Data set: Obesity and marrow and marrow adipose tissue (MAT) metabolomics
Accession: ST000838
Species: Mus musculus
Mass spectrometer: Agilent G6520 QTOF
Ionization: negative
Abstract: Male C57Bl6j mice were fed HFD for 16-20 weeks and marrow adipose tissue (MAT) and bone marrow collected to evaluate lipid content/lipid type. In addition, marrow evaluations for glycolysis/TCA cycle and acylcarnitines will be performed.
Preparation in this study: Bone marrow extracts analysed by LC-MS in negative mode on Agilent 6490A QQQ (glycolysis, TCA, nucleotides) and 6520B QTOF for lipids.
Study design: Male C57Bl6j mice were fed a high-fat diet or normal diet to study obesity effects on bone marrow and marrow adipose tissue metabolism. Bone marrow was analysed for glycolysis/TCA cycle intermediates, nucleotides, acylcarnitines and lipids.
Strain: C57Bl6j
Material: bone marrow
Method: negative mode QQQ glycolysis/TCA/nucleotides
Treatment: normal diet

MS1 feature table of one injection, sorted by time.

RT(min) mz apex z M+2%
6.83 774.464 1.1e3 - -
6.85 602.586 1.4e3 - -
6.85 569.276 1.3e3 - -
6.87 1149.193 1.5e3 - -
6.87 548.643 1.1e3 - -
6.88 943.325 2.3e3 - -
6.88 1089.235 2.1e3 - -
6.88 1173.202 1.4e3 - -
6.88 217.121 1.2e3 - -
6.88 272.006 1.1e3 - -
6.90 788.440 1.6e3 - -
6.92 739.467 2.9e3 - -
6.92 706.502 1.5e3 - -
6.92 672.520 1.3e3 - -
6.92 163.994 1.3e3 - -
6.92 221.093 1.2e3 - -
6.92 709.488 1.1e3 - -
6.92 1121.254 1.1e3 - -
6.93 682.504 4.0e3 - -
6.93 1126.206 1.2e3 - -
6.93 134.906 1.1e3 - -
6.95 858.379 2.3e3 - -
6.95 189.973 1.2e3 - -
6.95 1161.720 1.2e3 - -
6.97 1149.180 2.0e3 - -
6.97 214.838 1.2e3 - -
6.97 1085.561 1.1e3 - -
6.98 1034.253 2.7e3 - -
6.98 508.628 2.5e3 - -
6.98 270.980 1.9e3 - -
7.00 881.371 4.3e3 - -
7.00 880.372 3.3e3 - -
7.00 1056.246 2.8e3 1 -
7.00 827.406 2.8e3 1 -
7.00 1061.252 2.0e3 - -
7.00 964.310 1.4e3 - -
7.00 1106.871 1.3e3 - -
7.00 1106.213 1.2e3 - -
7.02 621.550 3.2e3 - -
7.02 1027.266 3.1e3 - -
7.02 522.287 2.5e3 1 -
7.02 652.528 2.2e3 - -
7.02 1150.175 1.8e3 - -
7.02 1173.172 1.6e3 - -
7.02 1124.866 1.1e3 - -
7.03 498.642 5.0e3 - -
7.03 1146.181 4.5e3 - -
7.03 1086.224 4.4e3 1 -
7.03 1148.178 3.4e3 - -
7.03 908.352 3.0e3 1 -
7.03 1175.168 1.9e3 1 -
7.03 270.976 1.7e3 - -
7.03 568.584 1.4e3 - -
7.03 1066.240 1.4e3 - -
7.03 1126.863 1.3e3 - -
7.03 1022.273 1.2e3 - -
7.03 975.298 1.2e3 - -
7.03 1146.843 1.2e3 - -
7.03 545.276 1.1e3 - -
7.05 940.327 4.2e3 1 88
7.05 1144.186 3.9e3 1 -
7.05 382.724 3.4e3 - -
7.05 732.476 3.3e3 - -
7.05 1058.244 3.2e3 - -
7.05 1117.222 2.9e3 - -
7.05 976.295 2.0e3 - -
7.05 705.494 1.2e3 - -
7.05 1033.259 1.2e3 - -
7.07 850.392 4.3e3 - -
7.07 884.366 4.1e3 - -
7.07 826.406 4.1e3 - -
7.07 388.715 4.0e3 - -
7.07 851.392 3.8e3 - -
7.07 967.310 2.2e3 - -
7.07 1025.269 1.7e3 - -
7.07 627.661 1.1e3 - -
7.08 856.383 4.8e3 - -
7.08 911.348 4.6e3 - -
7.08 943.326 2.9e3 - -
7.08 1002.281 2.5e3 1 -
7.08 591.572 2.4e3 - -
7.08 938.331 2.3e3 - -
7.08 1061.242 1.9e3 - -
7.08 707.491 1.6e3 - -
7.08 820.415 1.5e3 - -
7.10 1000.284 3.9e3 - -
7.10 651.529 3.6e3 - -
7.10 646.536 3.4e3 - -
7.10 1147.181 3.4e3 - -
7.10 1116.203 3.2e3 - -
7.10 1084.228 3.1e3 1 -
7.10 1118.203 2.4e3 - -
7.10 1113.227 1.6e3 - -
7.10 1087.556 1.6e3 - -
7.10 1172.168 1.3e3 - -
7.10 1107.543 1.3e3 - -
7.10 1105.547 1.1e3 - -
7.12 740.464 4.2e3 - -
7.12 997.291 2.6e3 - -
7.12 590.574 2.6e3 - -
7.12 916.339 2.6e3 - -
7.12 544.273 2.4e3 - -
7.12 1114.207 2.2e3 - -
7.12 1177.168 1.5e3 - -
7.12 770.443 1.1e3 - -
7.12 888.502 1.1e3 - -
7.13 619.553 4.5e3 - -
7.13 971.305 4.2e3 - -
7.13 914.343 4.2e3 - -
7.13 1143.186 2.4e3 - -
7.13 589.576 2.4e3 - -
7.13 1142.188 2.1e3 - -
7.13 762.456 2.1e3 - -
7.13 733.476 1.9e3 - -
7.13 1089.552 1.3e3 - -
7.13 1086.886 1.2e3 - -
7.13 860.377 1.2e3 - -
7.13 272.002 1.1e3 - -
7.15 674.517 4.9e3 - -
7.15 1024.268 3.3e3 - -
7.15 939.330 3.0e3 - -
7.15 1119.236 1.8e3 - -
7.15 614.561 1.6e3 - -
7.15 1067.572 1.3e3 - -
7.15 1068.899 1.2e3 - -
7.15 1088.879 1.2e3 - -
7.15 1106.883 1.1e3 - -
7.15 1124.196 1.1e3 - -
7.16 767.449 4.4e3 1 -
7.16 966.309 3.6e3 - -
7.16 863.494 2.5e3 - -
7.16 996.291 1.6e3 - -
7.16 511.750 1.4e3 - -
7.16 918.336 1.3e3 - -
7.16 627.666 1.1e3 - -
7.16 453.787 1.1e3 - -
7.18 822.412 4.4e3 - -
7.18 1029.263 3.8e3 - -
7.18 1090.218 3.4e3 - -
7.18 821.414 2.8e3 - -
7.18 879.374 2.1e3 - -
7.18 390.712 1.6e3 - -
7.18 1092.217 1.6e3 - -
7.18 849.395 1.4e3 - -
7.18 626.544 1.1e3 - -
7.18 1112.210 1.1e3 - -
7.20 883.368 4.7e3 - -
7.20 999.287 4.0e3 - -
7.20 161.995 3.1e3 - -
7.20 617.556 3.0e3 - -
7.20 684.501 1.7e3 - -
7.20 848.396 1.6e3 - -
7.20 1068.238 1.3e3 - -
7.20 1106.228 1.3e3 - -
7.20 163.993 1.3e3 - -
7.20 945.323 1.2e3 - -
7.20 1062.232 1.2e3 - -
7.21 681.507 2.4e3 - -
7.21 886.362 2.1e3 - -
7.21 1055.250 1.9e3 - -
7.21 645.538 1.8e3 - -
7.21 1054.250 1.2e3 - -
7.21 964.314 1.2e3 - -
7.21 1004.278 1.2e3 - -
7.23 913.345 4.4e3 - -
7.23 763.455 3.6e3 - -
7.23 1059.246 3.0e3 1 -
7.23 1031.261 2.8e3 - -
7.23 1120.200 1.7e3 - -
7.23 687.622 1.3e3 - -
7.23 1178.162 1.3e3 1 -
7.25 882.368 4.9e3 - -
7.25 448.671 4.0e3 - -
7.25 1001.284 3.4e3 - -
7.25 708.491 1.6e3 - -
7.25 937.335 1.3e3 - -
7.25 1062.239 1.3e3 - -
7.25 1108.216 1.1e3 - -
7.26 737.469 4.9e3 - -
7.26 189.032 3.2e3 - -
7.26 944.323 2.0e3 - -
7.26 1036.251 1.4e3 - -
7.26 888.506 1.4e3 - -
7.26 302.043 1.3e3 - -
7.26 395.829 1.2e3 - -
7.26 1082.233 1.1e3 1 -
7.26 995.293 1.1e3 - -
7.26 1152.173 1.1e3 - -
7.28 735.472 4.2e3 - -
7.28 332.753 1.4e3 - -
7.28 1126.198 1.4e3 - -
7.28 946.318 1.1e3 - -
7.30 865.492 1.9e3 - -
7.30 857.383 1.8e3 - -
7.30 1174.164 1.7e3 - -
7.30 592.571 1.6e3 - -
7.30 887.359 1.4e3 - -
7.30 272.002 1.4e3 - -
7.30 1106.872 1.2e3 - -
7.30 829.402 1.1e3 1 -
